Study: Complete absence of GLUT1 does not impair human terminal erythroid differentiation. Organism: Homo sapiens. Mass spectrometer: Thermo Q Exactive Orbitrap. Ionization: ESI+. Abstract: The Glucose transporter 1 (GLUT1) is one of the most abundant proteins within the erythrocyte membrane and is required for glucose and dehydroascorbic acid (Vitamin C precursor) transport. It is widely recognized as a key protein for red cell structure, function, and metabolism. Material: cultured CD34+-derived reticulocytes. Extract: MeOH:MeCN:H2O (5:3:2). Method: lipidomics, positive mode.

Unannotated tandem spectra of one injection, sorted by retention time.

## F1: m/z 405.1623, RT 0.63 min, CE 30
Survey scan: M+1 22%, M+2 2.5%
strong (>30%): 323.1590
weak (<5%): 363.1516

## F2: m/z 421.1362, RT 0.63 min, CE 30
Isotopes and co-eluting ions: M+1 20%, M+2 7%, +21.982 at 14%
strong (>30%): 339.1329
medium (5-30%): 323.1579 142.9482 361.1137
weak (<5%): 339.1754 92.1046

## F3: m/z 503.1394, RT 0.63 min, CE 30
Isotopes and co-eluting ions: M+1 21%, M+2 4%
strong (>30%): 339.1329 323.1586
medium (5-30%): 164.9305
weak (<5%): 120.8361 392.8753 481.5840 212.0229 92.1052 106.9414

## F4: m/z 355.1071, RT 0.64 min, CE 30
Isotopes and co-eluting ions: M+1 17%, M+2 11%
strong (>30%): 355.1068
medium (5-30%): 92.1022 103.0757 73.0474 59.0614 240.9052 97.9207 107.9565 77.0231

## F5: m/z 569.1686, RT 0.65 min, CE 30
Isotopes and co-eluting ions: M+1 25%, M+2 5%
strong (>30%): 323.1589
medium (5-30%): 405.1619 92.1038
weak (<5%): 363.1493 59.9661

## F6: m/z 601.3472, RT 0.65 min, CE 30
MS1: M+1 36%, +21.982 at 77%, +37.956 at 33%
strong (>30%): 323.1589
weak (<5%): 323.1989 323.1198 92.1007

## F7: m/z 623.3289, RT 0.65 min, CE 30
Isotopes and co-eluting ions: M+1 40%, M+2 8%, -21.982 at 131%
strong (>30%): 323.1588
medium (5-30%): 623.3292
weak (<5%): 323.1199 363.1512 250.2042

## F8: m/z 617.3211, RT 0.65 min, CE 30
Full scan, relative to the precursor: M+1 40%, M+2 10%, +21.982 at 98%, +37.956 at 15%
strong (>30%): 339.1334
medium (5-30%): 92.1044 398.4151 404.9123 254.7639 55.9217

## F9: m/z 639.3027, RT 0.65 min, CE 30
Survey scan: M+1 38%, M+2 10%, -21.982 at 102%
strong (>30%): 339.1332
medium (5-30%): 251.0419 637.5495 401.4109 102.0440 148.0460

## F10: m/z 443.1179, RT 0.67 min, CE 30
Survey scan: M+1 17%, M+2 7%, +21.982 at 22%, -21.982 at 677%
strong (>30%): 164.9298
medium (5-30%): 355.1974 208.2378 254.3138
weak (<5%): 50.0365

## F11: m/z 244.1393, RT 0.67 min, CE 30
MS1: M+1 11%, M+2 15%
strong (>30%): 161.0657 119.0191 142.0347 179.0760
medium (5-30%): 137.0297 101.0088 160.0451 203.0523 184.0814 124.0250
weak (<5%): 161.0455 179.0402 63.0420 83.0459

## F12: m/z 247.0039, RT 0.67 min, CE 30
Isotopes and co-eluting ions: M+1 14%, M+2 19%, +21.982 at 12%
strong (>30%): 104.9927
medium (5-30%): 82.9456 164.9299 186.9119 98.9845 92.1034
weak (<5%): 88.0500 222.2702

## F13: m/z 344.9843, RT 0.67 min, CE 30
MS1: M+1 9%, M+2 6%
strong (>30%): 104.9927
medium (5-30%): 262.9812 92.1016 164.9296 220.8977 73.0583 115.0083 83.9649 51.9310 167.0399 95.9914

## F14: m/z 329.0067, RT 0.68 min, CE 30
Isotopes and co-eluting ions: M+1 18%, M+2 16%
strong (>30%): 104.9926
medium (5-30%): 186.9120 247.0039 92.1048 203.0805 82.0944
weak (<5%): 65.9830

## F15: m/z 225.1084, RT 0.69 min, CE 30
strong (>30%): 142.0349 119.0191 161.0656
medium (5-30%): 160.0454 179.0762 101.0088 124.0245 137.0293 164.9304
weak (<5%): 92.1045 104.9927 57.0547

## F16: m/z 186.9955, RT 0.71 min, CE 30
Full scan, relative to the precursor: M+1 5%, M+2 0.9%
strong (>30%): 104.9927

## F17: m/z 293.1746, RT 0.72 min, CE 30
strong (>30%): 128.9534 293.1739
medium (5-30%): 237.1127 110.1283

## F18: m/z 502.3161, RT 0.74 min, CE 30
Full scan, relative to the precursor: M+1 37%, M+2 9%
strong (>30%): 88.1127 92.1038
medium (5-30%): 212.8193 53.0335

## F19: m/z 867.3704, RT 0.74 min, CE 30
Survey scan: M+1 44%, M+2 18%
strong (>30%): 453.1620 470.6987 864.0312 515.9332 277.2675 139.8896

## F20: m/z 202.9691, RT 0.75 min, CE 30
strong (>30%): 119.0191 137.0293
medium (5-30%): 120.9660 101.0088 179.0762 161.0654 62.9826 137.0200 179.9767 92.1046 103.0954 141.9658 102.0914 163.0585 131.9550 71.8811

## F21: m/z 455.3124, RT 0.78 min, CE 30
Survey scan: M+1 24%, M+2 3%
strong (>30%): 59.0612
medium (5-30%): 92.1060 92.1006 124.1558 237.9471 338.7672

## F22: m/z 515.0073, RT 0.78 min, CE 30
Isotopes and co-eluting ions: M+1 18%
strong (>30%): 186.9954 104.9924 268.9981
medium (5-30%): 172.7934 96.8767 75.9151 80.0727

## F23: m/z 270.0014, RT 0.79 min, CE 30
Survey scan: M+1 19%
strong (>30%): 104.9926 105.9960
medium (5-30%): 59.0613 121.9419 75.9842
weak (<5%): 55.9535

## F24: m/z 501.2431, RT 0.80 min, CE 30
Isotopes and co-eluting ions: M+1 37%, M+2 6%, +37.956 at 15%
strong (>30%): 419.2413
medium (5-30%): 92.1041 195.9643 159.1763 93.1288

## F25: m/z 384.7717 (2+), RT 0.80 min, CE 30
strong (>30%): 102.0918 384.7709
medium (5-30%): 123.1169 234.1760 334.7285 118.8794 282.6575 319.2460 183.0707 224.3998 153.6460 57.9700 79.5592 92.1017 70.3136 67.1330 54.9286 60.0716

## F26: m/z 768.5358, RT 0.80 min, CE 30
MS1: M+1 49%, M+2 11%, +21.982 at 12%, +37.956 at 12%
strong (>30%): 102.0918 768.5322 184.1692 92.1039 109.9439 483.2036 400.4503 85.0523 210.9075
medium (5-30%): 56.0659

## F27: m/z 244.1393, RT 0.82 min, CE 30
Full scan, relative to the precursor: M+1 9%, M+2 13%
strong (>30%): 119.0191 161.0659 142.0350 179.0763
medium (5-30%): 137.0294 101.0088 160.0453 124.0244 203.0525 179.0409
weak (<5%): 143.0553 184.0817 202.0911 92.1037 156.1231 237.0172 67.0038 82.9986

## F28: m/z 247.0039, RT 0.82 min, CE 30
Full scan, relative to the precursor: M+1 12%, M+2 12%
strong (>30%): 104.9927
medium (5-30%): 164.9299 82.9454 92.1017 127.9480 95.9978

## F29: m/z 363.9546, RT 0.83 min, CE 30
strong (>30%): 104.9925 323.1578
medium (5-30%): 311.3541 189.1152 277.7676

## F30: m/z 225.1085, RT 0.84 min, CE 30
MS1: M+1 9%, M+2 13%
strong (>30%): 142.0349 119.0191 161.0658
medium (5-30%): 160.0455 101.0087 179.0762 137.0297 124.0244
weak (<5%): 92.1013 77.0623
